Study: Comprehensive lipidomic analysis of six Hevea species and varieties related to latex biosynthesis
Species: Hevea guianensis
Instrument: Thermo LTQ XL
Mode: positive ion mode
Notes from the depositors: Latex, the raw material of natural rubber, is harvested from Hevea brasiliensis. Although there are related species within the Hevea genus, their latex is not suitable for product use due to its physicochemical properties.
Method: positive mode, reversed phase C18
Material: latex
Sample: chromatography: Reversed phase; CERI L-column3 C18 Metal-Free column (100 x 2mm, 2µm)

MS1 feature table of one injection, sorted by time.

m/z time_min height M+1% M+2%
299.1 10.79 5.4e3 - -
1259.6 10.82 3.2e4 - -
223.1 10.97 5.8e3 - -
453.3 11.21 7.1e3 - -
1129.9 11.22 5.5e3 - -
282.3 11.27 1.1e4 - -
1506.7 11.33 9.1e3 - -
1507.7 11.37 7.7e3 - -
355.1 11.42 1.0e4 - -
381.3 11.48 1.8e4 33 -
723.6 11.57 9.7e3 51 -
309.3 11.74 6.4e3 - -
368.4 11.79 8.0e3 - -
468.4 11.82 1.6e4 37 -
323.3 11.82 8.8e3 - -
355.1 11.86 8.0e3 - -
341.1 11.93 6.4e3 - -
715.2 12.02 1.1e4 - -
497.2 12.17 5.5e3 - -
371.1 12.19 6.6e3 - -
697.2 12.29 7.6e3 - -
355.1 12.44 9.7e3 - -
341.1 12.44 6.1e3 - -
429.1 12.54 7.0e3 - -
355.1 12.55 1.0e4 - -
341.1 12.60 5.7e3 - -
284.3 12.63 6.4e3 - -
299.1 12.70 6.2e3 - -
371.1 12.71 7.8e3 - -
223.1 12.71 6.9e3 - -
540.4 12.96 2.2e4 26 -
340.3 12.99 1.4e4 - -
737.6 13.07 1.5e4 50 -
595.2 13.16 5.7e3 - -
716.5 13.20 5.5e3 - -
693.5 13.23 6.1e3 - -
699.4 13.24 8.0e3 51 -
341.1 13.27 6.2e3 - -
415.0 13.30 7.4e3 - -
699.4 13.31 8.7e3 - -
341.1 13.31 6.0e3 - -
209.1 13.45 7.0e3 - -
751.6 13.50 5.8e3 51 -
413.3 13.55 1.3e4 - -
697.2 13.60 9.2e3 - -
341.1 13.60 5.9e3 - -
231.2 13.63 7.9e3 - -
716.2 13.68 8.6e3 - -
739.5 13.71 7.4e3 - -
950.6 13.71 7.2e3 65 -
978.7 13.74 9.0e3 70 -
371.1 13.82 1.0e4 - -
223.1 13.82 6.8e3 - -
546.5 13.86 1.1e4 - -
355.1 13.86 1.1e4 - -
291.2 13.95 1.9e4 19 -
337.3 13.95 1.7e4 - -
341.1 14.16 6.5e3 - -
321.3 14.27 6.5e3 - -
338.3 14.30 6.7e4 24 -
341.1 14.32 5.9e3 - -
1006.7 14.37 2.6e4 67 21
1034.7 14.37 1.4e4 63 -
640.5 14.44 2.9e4 37 -
351.3 14.44 2.3e4 25 -
305.2 14.44 2.0e4 - -
397.4 14.44 1.2e4 - -
618.5 14.44 9.5e3 38 -
355.1 14.51 8.1e3 - -
341.1 14.59 5.9e3 - -
716.2 14.77 8.5e3 27 -
962.7 14.84 9.1e4 67 23
934.6 14.84 8.7e4 55 19
955.6 14.84 2.1e4 73 -
599.4 14.84 1.4e4 - -
939.6 14.84 1.3e4 84 -
1258.6 14.91 6.2e3 - -
568.5 14.98 1.8e4 - -
371.1 14.98 1.1e4 - -
697.2 15.03 9.6e3 - -
223.1 15.06 5.7e3 - -
341.1 15.09 5.8e3 - -
424.3 15.21 1.2e4 - -
765.6 15.21 8.2e3 57 -
327.3 15.28 7.8e4 20 -
493.3 15.28 2.2e4 22 -
829.6 15.35 1.3e4 64 -
219.2 15.35 8.4e3 - -
801.5 15.35 8.3e3 - -
698.2 15.51 5.9e3 - -
698.5 15.63 7.6e3 - -
653.4 15.68 3.6e4 49 -
610.6 15.76 1.4e4 43 -
341.1 15.81 6.3e3 - -
679.5 15.86 3.2e4 48 -
724.5 15.86 7.5e3 51 -
640.6 15.89 9.3e3 39 -
503.1 15.97 6.0e3 - -
223.1 15.97 5.6e3 - -
1226.8 16.06 1.5e4 85 -
1254.8 16.06 9.6e3 89 -
341.1 16.11 6.4e3 - -
841.5 16.24 5.9e3 - -
359.0 16.29 5.5e3 - -
696.5 16.32 7.2e3 - -
736.5 16.33 1.3e4 35 -
341.1 16.33 6.0e3 - -
1154.7 16.42 1.1e4 66 -
810.6 16.42 6.8e3 49 -
1182.8 16.45 8.2e3 - -
815.5 16.45 7.2e3 42 -
1138.8 16.51 2.0e4 77 25
1166.8 16.51 1.4e4 89 -
503.1 16.51 5.6e3 - -
355.3 16.72 6.8e4 26 -
327.3 16.72 3.9e4 - -
521.4 16.72 2.6e4 39 -
1208.8 16.79 9.2e3 104 -
1236.8 16.79 7.0e3 108 -
599.5 16.86 7.0e3 36 -
638.6 16.96 3.9e4 40 -
1211.8 16.96 1.3e4 - -
662.5 16.96 6.8e3 57 -
681.5 17.08 2.3e4 48 -
497.4 17.08 2.0e4 32 -
609.3 17.08 1.5e4 - -
427.2 17.08 1.3e4 - -
668.6 17.08 1.2e4 48 -
1210.8 17.33 1.7e5 82 -
1238.8 17.33 1.1e5 84 -
1231.7 17.33 2.6e4 79 -
1215.8 17.33 1.8e4 104 -
429.1 17.40 6.3e3 - -
299.1 17.40 6.2e3 - -
792.2 17.47 5.5e3 - -
780.5 17.71 6.1e3 - -
764.6 17.76 3.3e4 36 9
724.6 17.76 1.7e4 36 -
601.5 17.76 1.3e4 46 -
742.6 17.76 8.8e3 48 -
562.5 17.76 8.8e3 - -
716.5 17.76 5.5e3 - -
341.1 17.91 6.7e3 - -
586.4 17.95 2.9e4 38 -
341.1 18.02 6.1e3 - -
355.3 18.07 3.1e4 27 -
383.3 18.07 1.6e4 - -
549.4 18.07 1.4e4 38 -
666.6 18.14 2.8e4 50 -
696.6 18.22 7.1e3 49 -
1011.5 18.22 5.8e3 - -
704.5 18.28 1.1e4 59 -
563.5 18.28 7.9e3 37 -
726.5 18.31 6.5e3 - -
1000.6 18.40 5.9e3 - -
1028.6 18.40 5.6e3 73 -
359.0 18.40 5.5e3 - -
1192.8 18.45 2.4e4 80 -
1220.8 18.45 1.5e4 101 -
281.0 18.45 5.6e3 - -
1195.8 18.58 2.2e5 - -
1222.8 18.58 1.5e5 77 -
695.5 18.58 8.3e3 - -
673.5 18.65 1.5e4 - -
1224.9 18.72 2.1e5 33 7
1215.7 18.72 1.4e5 80 -
1197.8 18.72 1.1e5 26 -
1199.8 18.72 6.2e4 82 28
1208.8 18.72 1.6e4 87 -
299.1 18.80 5.6e3 - -
307.2 18.85 6.5e3 - -
603.5 18.90 1.0e4 44 -
687.5 18.97 1.7e4 - -
341.1 18.97 7.2e3 - -
595.2 19.04 6.2e3 - -
792.6 19.11 6.9e3 - -
427.3 19.17 1.9e4 19 28
355.1 19.17 1.1e4 - -
698.2 19.24 5.7e3 - -
807.2 19.29 7.5e3 - -
697.2 19.37 9.8e3 - -
383.3 19.41 6.5e3 - -
808.2 19.41 5.9e3 - -
1010.5 19.43 7.8e3 - -
519.2 19.46 5.8e3 - -
429.1 19.47 5.6e3 - -
341.1 19.50 5.9e3 - -
663.4 19.56 2.2e4 - -
664.4 19.61 2.7e5 - -
708.5 19.61 2.2e5 - -
709.5 19.74 1.0e6 25 4
607.4 19.74 3.4e5 48 10
1342.9 19.74 2.7e5 99 -
680.5 19.74 2.7e5 49 9
1371.0 19.74 1.6e5 97 -
686.4 19.74 1.5e5 20 -
701.4 19.74 1.1e5 37 13
694.5 19.74 4.2e4 46 -
663.5 19.74 3.6e4 - -
663.5 19.74 3.3e4 - -
